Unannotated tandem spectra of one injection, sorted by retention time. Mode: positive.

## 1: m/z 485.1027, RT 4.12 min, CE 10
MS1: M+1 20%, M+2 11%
{80.0966  2 | 106.1006  2 | 141.1391  2 | 158.9963  7 | 160.0744  4 | 201.0082  2 | 216.9744  4 | 277.0469  2 | 282.8470  2 | 310.9959  6 | 377.9868  4 | 384.3726  2 | 384.9052  2 | 403.4726  2 | 433.4177  2 | 441.0992  3 | 453.3185  2 | 472.0018  6 | 485.1027  100}

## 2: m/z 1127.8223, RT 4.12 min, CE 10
{60.0022  25 | 65.9288  25 | 71.8992  23 | 84.0796  39 | 129.1176  25 | 168.8014  23 | 196.0721  25 | 234.1467  25 | 262.9790  25 | 291.0249  25 | 312.0528  26 | 317.0651  100 | 464.5030  30 | 555.3241  26 | 620.6230  82 | 740.2990  25 | 740.9933  25 | 758.9427  26 | 760.6197  25 | 789.7671  25 | 825.7076  25 | 930.9910  23 | 958.8894  25 | 1025.5431  25}

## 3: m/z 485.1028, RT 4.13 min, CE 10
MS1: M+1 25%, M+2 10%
{88.0540  3 | 98.1287  3 | 191.8459  5 | 193.0214  6 | 198.1473  3 | 246.3011  4 | 247.0563  7 | 282.8516  8 | 285.8739  7 | 291.3101  3 | 301.1736  3 | 303.0523  4 | 317.0644  11 | 323.0935  2 | 339.9860  2 | 347.7931  3 | 355.9659  5 | 358.1440  2 | 361.0572  3 | 366.9761  2 | 368.6688  3 | 386.0079  6 | 396.8343  5 | 405.0764  2 | 412.0969  3 | 430.2023  6 | 438.2017  5 | 440.6993  4 | 467.0900  2 | 468.3779  2 | 479.5872  4 | 482.0168  4 | 485.1038  100}

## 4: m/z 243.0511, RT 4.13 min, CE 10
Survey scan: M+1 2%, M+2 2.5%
{74.9321  55 | 114.9478  100 | 125.0429  52 | 158.0579  72 | 160.9899  83 | 185.9909  69 | 191.0010  62 | 191.0102  69}

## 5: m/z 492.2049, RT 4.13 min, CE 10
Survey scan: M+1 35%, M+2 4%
{74.1081  30 | 97.0268  60 | 119.0495  74 | 147.0420  70 | 153.0538  38 | 187.0052  42 | 187.8460  74 | 190.1066  40 | 234.0126  56 | 236.1427  28 | 253.0528  46 | 274.0465  66 | 285.2592  100 | 288.0086  42 | 289.0295  56 | 317.0625  92 | 327.0179  44 | 331.0831  36 | 339.9708  44 | 342.0421  30 | 342.9927  58 | 349.0716  90 | 356.9717  52 | 371.9896  50 | 374.9826  52 | 387.9847  46 | 393.0393  58 | 393.7978  44 | 410.7193  56 | 441.0031  36 | 456.0150  30 | 457.6517  32 | 482.9945  30 | 487.1501  68}

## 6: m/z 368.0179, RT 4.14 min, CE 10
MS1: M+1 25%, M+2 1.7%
{53.9826  44 | 114.9128  27 | 147.9649  51 | 161.0058  40 | 165.9717  55 | 177.1739  25 | 186.9692  69 | 211.0779  27 | 218.9796  73 | 259.9744  100 | 270.9475  33 | 271.0285  35 | 274.8334  35 | 277.0064  31 | 277.8420  27 | 290.9945  38 | 341.7559  27 | 350.8202  45}

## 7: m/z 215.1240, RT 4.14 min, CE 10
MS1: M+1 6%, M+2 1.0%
{52.9665  38 | 68.9267  35 | 115.0837  35 | 136.0872  40 | 141.0097  38 | 144.0467  38 | 151.1501  43 | 202.1252  100}

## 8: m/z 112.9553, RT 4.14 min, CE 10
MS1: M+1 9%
{60.2743  100 | 65.0277  100 | 65.9181  100 | 79.5406  93 | 84.6146  93 | 91.9197  100}

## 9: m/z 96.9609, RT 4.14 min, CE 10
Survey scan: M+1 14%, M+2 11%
{62.2372  88 | 80.2918  100}

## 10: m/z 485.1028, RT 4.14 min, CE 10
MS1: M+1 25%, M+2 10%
{126.9958  4 | 169.8114  4 | 185.0130  7 | 200.0442  4 | 217.0165  4 | 222.9526  7 | 245.0408  10 | 257.7349  4 | 277.0399  8 | 282.9914  6 | 302.0396  5 | 302.0461  4 | 303.0504  4 | 316.0569  8 | 317.0638  80 | 317.0713  20 | 318.0615  6 | 318.0886  8 | 322.8028  4 | 355.0156  4 | 358.0888  4 | 415.0355  9 | 429.0490  9 | 442.7855  3 | 442.9081  4 | 473.3128  10 | 485.1023  100}

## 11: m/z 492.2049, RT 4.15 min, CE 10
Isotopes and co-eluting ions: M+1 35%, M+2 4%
{119.0485  92 | 122.0320  63 | 153.0542  75 | 201.0051  90 | 208.9926  87 | 222.9942  42 | 235.0256  31 | 245.0129  65 | 245.0217  46 | 249.0458  51 | 261.0051  59 | 268.9346  54 | 278.0388  36 | 293.0522  68 | 307.0169  46 | 316.9750  46 | 317.0567  32 | 317.0658  100 | 317.0781  37 | 328.0262  46 | 331.0810  31 | 338.0320  32 | 341.9753  39 | 345.0224  42 | 356.9662  68 | 369.9781  56 | 372.9862  55 | 373.0231  99 | 381.9095  32 | 387.9860  59 | 408.2941  54 | 415.9840  39 | 429.9951  71 | 441.9973  31 | 442.0095  32 | 481.1699  29}

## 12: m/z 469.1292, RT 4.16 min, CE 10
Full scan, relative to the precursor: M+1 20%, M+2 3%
{119.0508  1 | 243.0025  1 | 306.2876  1 | 317.0822  5 | 318.0880  1 | 347.7242  1 | 359.0831  1 | 402.8285  1 | 426.2633  1 | 427.9706  1 | 432.9142  1 | 434.0061  1 | 438.6946  1 | 469.1299  100}

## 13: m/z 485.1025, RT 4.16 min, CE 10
{147.0465  4 | 189.0068  9 | 196.0025  5 | 203.0086  6 | 217.0137  18 | 218.8568  5 | 219.0119  4 | 245.0433  5 | 251.0029  6 | 269.0371  7 | 273.8935  8 | 298.9833  5 | 302.0305  5 | 302.0595  7 | 303.0479  7 | 317.0631  100 | 317.0875  6 | 318.0626  10 | 318.0736  10 | 324.9935  5 | 344.3778  4 | 347.0392  13 | 371.0145  7 | 397.0780  5 | 404.2343  4 | 405.0787  6 | 405.1091  4 | 433.3042  4 | 485.1002  59}

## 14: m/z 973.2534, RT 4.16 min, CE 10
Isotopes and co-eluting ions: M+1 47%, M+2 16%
{323.7760  1 | 339.0431  3 | 369.0561  1 | 451.5541  1 | 478.4550  2 | 486.0608  2 | 501.0917  1 | 519.1075  7 | 519.1164  2 | 520.1047  1 | 544.5995  1 | 582.5275  1 | 608.8865  2 | 629.4578  1 | 644.1696  2 | 695.0416  1 | 698.6426  1 | 712.4980  1 | 719.2810  1 | 728.4937  1 | 767.8595  1 | 769.9614  2 | 793.1993  3 | 794.1816  1 | 795.5585  1 | 840.1292  1 | 854.1805  1 | 899.0949  1 | 935.9081  1 | 941.3206  1 | 944.5704  1 | 955.2329  1 | 955.2581  2 | 957.2656  1 | 971.7510  2 | 973.2524  100}

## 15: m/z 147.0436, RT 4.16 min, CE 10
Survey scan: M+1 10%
{76.8880  61 | 106.7849  61 | 113.3996  100 | 119.0489  70}

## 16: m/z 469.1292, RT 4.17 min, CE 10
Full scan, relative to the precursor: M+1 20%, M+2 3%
{68.9557  1 | 96.9490  1 | 114.9478  2 | 269.1889  3 | 272.1913  2 | 275.0706  1 | 276.0992  3 | 295.1256  2 | 300.9818  1 | 317.0812  11 | 318.0810  5 | 330.9858  2 | 338.0888  2 | 378.8792  1 | 389.4114  1 | 437.1035  3 | 438.1121  2 | 469.1270  100}

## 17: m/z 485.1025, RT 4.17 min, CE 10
{84.9596  5 | 159.0140  8 | 170.9920  4 | 181.9559  8 | 183.0129  7 | 188.0051  5 | 202.9998  10 | 217.0178  5 | 235.0290  5 | 275.0444  5 | 283.2602  7 | 289.0347  8 | 302.0353  7 | 302.0449  13 | 303.0528  11 | 303.7405  4 | 304.0517  4 | 305.0314  4 | 317.0629  100 | 318.0586  7 | 318.0682  11 | 333.0683  4 | 347.0417  8 | 349.0186  6 | 405.0842  12 | 406.0861  6 | 477.1235  5 | 477.8181  8 | 480.1168  5 | 485.0993  43}

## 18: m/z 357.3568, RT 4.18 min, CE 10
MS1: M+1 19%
{113.0171  8 | 134.1167  9 | 147.0413  13 | 204.2202  25 | 212.1983  19 | 219.0184  8 | 240.7628  12 | 283.2733  14 | 308.1230  13 | 315.1306  16 | 338.3991  9 | 357.3560  100}

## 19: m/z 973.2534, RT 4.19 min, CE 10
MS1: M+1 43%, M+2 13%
{339.0438  3 | 339.0578  2 | 357.0585  1 | 374.0824  1 | 461.0827  2 | 477.1320  6 | 519.0919  1 | 519.1076  5 | 520.1049  2 | 597.4096  2 | 601.8589  1 | 633.4412  2 | 651.6171  1 | 669.5952  2 | 678.3694  2 | 725.4133  2 | 744.4249  1 | 745.1226  1 | 780.0776  1 | 793.1834  2 | 794.1929  2 | 796.2107  1 | 833.3395  1 | 843.1078  2 | 861.9077  1 | 883.0289  2 | 907.9894  1 | 921.0250  2 | 924.7933  2 | 934.2721  4 | 935.2699  3 | 945.0103  2 | 955.2378  6 | 956.2479  2 | 966.4983  1 | 973.2531  100}

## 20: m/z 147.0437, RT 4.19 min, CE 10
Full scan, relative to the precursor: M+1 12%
{66.9720  77 | 69.0936  57 | 72.9052  69 | 76.0223  81 | 92.0493  100 | 95.0252  54 | 119.0513  81}

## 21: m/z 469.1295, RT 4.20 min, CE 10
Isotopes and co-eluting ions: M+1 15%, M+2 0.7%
{60.0786  6 | 102.0552  6 | 141.0456  8 | 159.2046  6 | 187.0021  15 | 240.0906  9 | 261.0705  6 | 314.9723  19 | 317.0776  10 | 318.0812  8 | 367.0052  8 | 374.1682  8 | 382.8055  7 | 444.4793  6 | 467.3633  6 | 469.1270  100 | 469.1343  44}

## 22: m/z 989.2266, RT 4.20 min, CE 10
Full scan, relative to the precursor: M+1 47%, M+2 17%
{54.0657  4 | 126.0268  3 | 131.9671  3 | 155.8838  3 | 217.0178  4 | 253.2329  3 | 269.0101  5 | 317.0685  3 | 319.7851  3 | 331.0424  5 | 413.6656  4 | 416.4969  7 | 472.0505  4 | 472.4685  4 | 506.8270  3 | 512.2486  5 | 535.0347  3 | 553.5439  4 | 556.8444  3 | 575.1979  5 | 585.7211  6 | 600.0502  9 | 608.2772  4 | 620.6594  6 | 810.1529  4 | 837.9188  4 | 872.0917  3 | 879.1162  3 | 889.2622  3 | 924.0811  4 | 936.2998  3 | 974.2643  11 | 980.7029  7 | 981.2075  4 | 989.2301  100}

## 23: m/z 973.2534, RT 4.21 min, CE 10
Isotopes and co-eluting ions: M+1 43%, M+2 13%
{82.1035  1 | 183.1099  2 | 357.0544  3 | 390.9901  2 | 407.0279  2 | 412.8206  1 | 477.1334  4 | 501.0922  4 | 518.0917  2 | 519.1022  3 | 519.1120  2 | 562.2468  2 | 566.4410  3 | 589.1976  2 | 612.4363  3 | 739.3237  2 | 758.6779  1 | 779.6059  2 | 793.1743  2 | 793.2165  2 | 794.2881  3 | 810.1968  3 | 811.1988  2 | 817.4678  4 | 878.4550  2 | 910.7527  4 | 924.9731  4 | 931.0526  2 | 934.2567  8 | 935.2701  8 | 936.2664  2 | 956.2492  10 | 965.9011  2 | 966.3582  2 | 971.2398  2 | 973.2521  100}

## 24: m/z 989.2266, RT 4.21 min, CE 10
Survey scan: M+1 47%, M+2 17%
{260.7581  5 | 317.0674  5 | 330.6577  4 | 340.2057  4 | 355.0121  4 | 493.0987  4 | 512.2980  4 | 518.1227  7 | 533.0364  6 | 534.0372  11 | 580.2227  13 | 580.6143  6 | 593.9364  5 | 631.0653  8 | 636.9158  4 | 681.0976  7 | 682.1857  5 | 714.6055  4 | 738.0940  4 | 740.6223  15 | 743.9897  4 | 747.7867  4 | 773.0661  5 | 812.1777  5 | 852.7427  4 | 872.7275  4 | 883.0263  4 | 896.2576  6 | 909.1940  5 | 972.2310  5 | 989.2291  100}

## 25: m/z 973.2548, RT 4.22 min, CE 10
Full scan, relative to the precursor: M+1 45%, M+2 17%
{154.1986  2 | 176.9968  1 | 331.0771  2 | 339.0416  2 | 340.0589  3 | 477.1330  1 | 479.1178  1 | 519.1102  9 | 519.1283  2 | 519.1393  2 | 527.0341  1 | 532.0328  2 | 554.4429  2 | 682.7543  1 | 700.9490  1 | 747.9506  4 | 752.3570  2 | 793.2357  1 | 811.1926  2 | 822.1189  2 | 827.0481  2 | 835.1947  1 | 837.0731  3 | 894.5938  3 | 918.5373  2 | 939.9683  2 | 955.2260  4 | 955.2443  3 | 955.2576  3 | 956.2543  6 | 956.5301  2 | 957.2679  2 | 958.3087  2 | 967.7423  3 | 971.2482  1 | 973.2543  100}

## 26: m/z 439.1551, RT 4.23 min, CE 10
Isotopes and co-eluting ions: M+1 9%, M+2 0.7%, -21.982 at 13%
{66.9095  1 | 129.0262  1 | 147.0439  1 | 162.1141  1 | 234.0250  2 | 263.2768  1 | 267.0937  1 | 270.3065  1 | 301.9091  2 | 307.1136  1 | 341.9753  2 | 344.7170  4 | 345.0539  2 | 353.7411  1 | 355.8852  3 | 379.0733  3 | 399.9802  2 | 400.0094  2 | 419.9574  2 | 439.1577  100}

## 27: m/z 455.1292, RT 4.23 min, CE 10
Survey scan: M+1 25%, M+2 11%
{80.8715  5 | 106.0063  5 | 143.8543  5 | 189.8768  7 | 212.1773  8 | 261.8303  6 | 296.1493  5 | 298.9530  5 | 336.3601  11 | 430.9144  5 | 443.0080  5 | 455.1323  100}

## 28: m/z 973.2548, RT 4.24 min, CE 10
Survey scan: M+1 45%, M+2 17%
{102.9126  3 | 114.9782  2 | 146.8770  2 | 317.0646  11 | 319.0692  2 | 320.0726  4 | 357.0563  2 | 477.1257  3 | 501.0972  2 | 510.9526  2 | 519.1102  8 | 520.1084  7 | 530.0350  2 | 666.6181  3 | 667.2930  2 | 692.1628  4 | 694.6805  2 | 695.4219  2 | 723.5778  3 | 776.5915  1 | 793.1772  2 | 795.2416  2 | 811.1832  3 | 812.8553  2 | 863.9282  3 | 871.2605  1 | 922.9002  2 | 934.2614  2 | 949.5674  3 | 955.2512  4 | 973.2551  100}

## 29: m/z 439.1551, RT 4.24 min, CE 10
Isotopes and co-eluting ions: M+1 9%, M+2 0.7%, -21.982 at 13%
{55.9302  10 | 127.0370  30 | 145.0272  20 | 247.0255  14 | 279.8477  13 | 333.0420  23 | 377.8398  24 | 439.1535  100}

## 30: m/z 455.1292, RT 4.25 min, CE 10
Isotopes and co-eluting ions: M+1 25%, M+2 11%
{71.0418  18 | 177.0547  31 | 210.7599  18 | 386.1382  19 | 455.1286  100}

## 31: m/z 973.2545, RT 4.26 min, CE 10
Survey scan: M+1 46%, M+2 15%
{50.9936  3 | 242.7423  3 | 317.0565  3 | 317.0741  5 | 404.7723  3 | 411.0558  5 | 435.1268  6 | 504.6941  4 | 516.0674  2 | 519.0676  3 | 519.1113  8 | 523.7692  6 | 532.0156  3 | 581.0166  2 | 655.0273  8 | 662.0657  2 | 679.1306  2 | 682.3010  4 | 685.5927  7 | 795.1987  13 | 798.3839  3 | 804.4335  3 | 806.8351  2 | 810.1971  5 | 812.2573  5 | 841.6342  2 | 844.3777  6 | 866.6863  3 | 877.1783  3 | 940.3433  7 | 942.0663  4 | 942.6814  6 | 955.2256  3 | 955.2476  6 | 968.2246  4 | 973.2529  100}

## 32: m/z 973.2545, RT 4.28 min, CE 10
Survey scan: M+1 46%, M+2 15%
{60.9826  5 | 112.0139  6 | 147.0440  9 | 171.8075  5 | 338.3502  5 | 478.1383  6 | 490.2321  5 | 532.0281  6 | 561.0383  5 | 672.2764  5 | 672.3149  7 | 675.9398  5 | 694.8403  6 | 754.1403  13 | 756.8166  7 | 757.8765  5 | 769.6276  5 | 801.2381  6 | 807.0886  5 | 810.7189  8 | 810.9372  5 | 814.6456  11 | 832.9852  7 | 876.1738  8 | 901.4373  14 | 909.2117  5 | 955.2418  14 | 956.2496  5 | 971.3801  5 | 973.2579  100}

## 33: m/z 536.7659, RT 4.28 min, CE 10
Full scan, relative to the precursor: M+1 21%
{85.0652  8 | 86.8657  5 | 96.8635  5 | 108.8540  5 | 149.0622  6 | 162.1350  5 | 169.8612  6 | 190.7872  5 | 239.1832  9 | 255.8857  5 | 294.9357  5 | 317.0605  12 | 394.9795  10 | 400.8633  15 | 408.1148  10 | 457.2046  100 | 457.7103  24 | 458.2056  11 | 479.8913  5 | 486.2042  15 | 493.0883  5 | 527.7569  30 | 528.2596  15 | 528.2679  22 | 528.7649  22 | 529.2642  27 | 530.2914  9 | 536.7616  19}

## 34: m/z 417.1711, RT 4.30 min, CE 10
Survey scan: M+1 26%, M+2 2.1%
{67.0347  3 | 141.8318  8 | 162.9035  3 | 189.9664  13 | 218.0411  3 | 226.7803  8 | 242.0291  5 | 242.9738  6 | 256.0450  3 | 296.1367  7 | 314.3928  5 | 317.2862  3 | 321.2242  3 | 327.9440  4 | 385.3553  3 | 403.7819  5 | 417.1690  100}

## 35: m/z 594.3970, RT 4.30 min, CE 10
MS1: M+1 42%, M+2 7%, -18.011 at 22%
{60.0539  9 | 91.0436  9 | 142.9049  10 | 149.1369  19 | 255.2096  29 | 256.2145  13 | 283.1852  10 | 317.0586  13 | 317.1445  17 | 357.7618  15 | 384.0089  13 | 409.4006  8 | 410.8663  20 | 417.0638  8 | 419.8979  20 | 437.2808  26 | 465.1928  33 | 505.8241  9 | 526.7029  19 | 526.7744  9 | 529.8174  12 | 548.3642  9 | 553.0477  12 | 559.3538  11 | 576.3878  65 | 577.3593  20 | 577.3777  24 | 577.3929  51 | 594.3916  100}

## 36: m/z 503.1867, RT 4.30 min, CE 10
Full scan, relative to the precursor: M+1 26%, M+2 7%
{90.0404  7 | 108.9970  7 | 119.0454  7 | 126.1258  7 | 153.0536  21 | 195.8029  7 | 215.9554  10 | 277.0361  12 | 299.9991  10 | 305.1159  7 | 317.0607  11 | 317.0706  16 | 318.3286  7 | 323.0455  8 | 327.1047  7 | 337.7472  9 | 358.0901  10 | 358.1052  17 | 371.0085  14 | 387.0313  9 | 421.0908  18 | 476.7027  22 | 503.1832  73 | 503.1934  100}

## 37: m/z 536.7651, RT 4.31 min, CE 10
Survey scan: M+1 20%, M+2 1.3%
{124.1115  38 | 170.1015  38 | 249.0789  100 | 442.2578  33 | 462.8763  21 | 470.9119  31 | 499.2308  50 | 510.4243  21 | 520.1932  19 | 528.2517  72 | 533.5791  38 | 536.7656  94}

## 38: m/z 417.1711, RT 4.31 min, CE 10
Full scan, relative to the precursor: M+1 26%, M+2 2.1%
{123.8658  7 | 123.8816  6 | 147.0413  10 | 147.9804  8 | 199.0567  12 | 256.0474  10 | 342.9907  10 | 374.8741  6 | 417.1726  100}

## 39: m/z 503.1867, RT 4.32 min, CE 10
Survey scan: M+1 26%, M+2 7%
{69.9575  2 | 81.9930  2 | 85.1068  2 | 103.0389  2 | 119.0481  2 | 139.0514  5 | 147.0460  2 | 147.0550  2 | 193.0178  5 | 211.2678  2 | 213.0876  4 | 233.0798  4 | 309.9024  2 | 317.0664  12 | 331.0796  3 | 331.1011  4 | 331.8660  4 | 334.1742  2 | 340.9906  2 | 393.7340  2 | 454.1473  3 | 459.0365  3 | 503.1862  100}

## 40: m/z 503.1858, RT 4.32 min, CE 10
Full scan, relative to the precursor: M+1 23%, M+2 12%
{59.0307  1 | 68.9346  1 | 79.9583  1 | 119.0457  1 | 130.8472  1 | 147.0387  2 | 173.0299  1 | 181.0457  2 | 189.1494  1 | 245.0066  2 | 247.1963  1 | 259.9985  4 | 266.9811  1 | 268.0034  1 | 281.0498  3 | 302.0416  2 | 317.0646  2 | 331.0852  2 | 334.0864  1 | 334.7541  2 | 353.8966  1 | 387.0262  1 | 387.0345  2 | 392.0470  2 | 437.7286  2 | 443.8094  1 | 448.0945  1 | 457.7227  1 | 465.3535  1 | 467.4135  1 | 477.1257  2 | 479.8107  2 | 485.0061  1 | 503.1876  100}

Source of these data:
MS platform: Waters SYNAPT G2-S
